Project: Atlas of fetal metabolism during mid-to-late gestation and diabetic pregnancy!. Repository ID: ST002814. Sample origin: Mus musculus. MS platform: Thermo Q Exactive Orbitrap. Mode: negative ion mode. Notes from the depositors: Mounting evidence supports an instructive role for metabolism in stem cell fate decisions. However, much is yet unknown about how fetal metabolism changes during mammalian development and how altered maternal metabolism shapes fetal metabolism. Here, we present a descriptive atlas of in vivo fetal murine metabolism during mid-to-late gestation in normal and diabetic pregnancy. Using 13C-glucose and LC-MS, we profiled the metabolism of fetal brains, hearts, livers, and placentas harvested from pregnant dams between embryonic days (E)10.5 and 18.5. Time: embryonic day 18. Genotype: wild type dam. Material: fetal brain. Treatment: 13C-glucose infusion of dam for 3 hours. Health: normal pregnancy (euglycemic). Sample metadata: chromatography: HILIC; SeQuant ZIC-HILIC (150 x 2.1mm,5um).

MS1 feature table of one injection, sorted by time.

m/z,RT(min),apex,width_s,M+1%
355.0243,3.81,3.8e4,19,-
370.9540,3.81,3.0e4,55,-
341.9784,3.81,2.6e4,38,-
227.9912,3.81,2.5e4,35,-
371.0334,3.81,2.2e4,41,-
174.0547,3.81,1.7e4,25,-
249.9996,3.81,1.7e4,19,-
120.9948,3.81,1.4e4,38,-
378.0101,3.81,1.4e4,19,-
106.9793,3.81,1.3e4,19,-
122.0233,3.81,1.1e4,32,-
416.0997,3.81,1.1e4,13,-
190.0168,3.86,1.1e5,41,-
79.9555,3.86,8.9e4,74,-
167.0161,3.86,4.9e4,25,-
100.0026,3.86,3.0e4,32,-
147.0648,3.86,2.3e4,96,-
251.0780,3.86,2.0e4,38,-
327.0842,3.86,2.0e4,41,-
567.0782,3.86,1.1e4,13,-
132.9658,3.86,1.0e4,26,-
234.0973,3.86,1.0e4,19,-
165.9593,3.91,9.8e4,35,-
400.1601,3.91,4.1e4,19,-
379.1712,3.91,3.1e4,19,-
203.0315,3.91,3.0e4,35,-
203.1026,3.91,2.7e4,41,-
185.0124,3.91,2.7e4,45,-
443.9558,3.91,2.4e4,25,-
72.9917,3.91,2.2e4,67,-
355.0603,3.91,2.0e4,32,-
170.0194,3.91,1.9e4,35,-
105.0453,3.91,1.9e4,19,-
306.0257,3.91,1.8e4,28,-
289.1398,3.91,1.3e4,22,-
233.1023,3.91,1.2e4,103,-
164.0567,3.96,5.7e4,38,-
183.0415,3.96,4.5e4,41,-
193.0809,3.96,3.6e4,41,-
169.0606,3.96,1.4e4,25,-
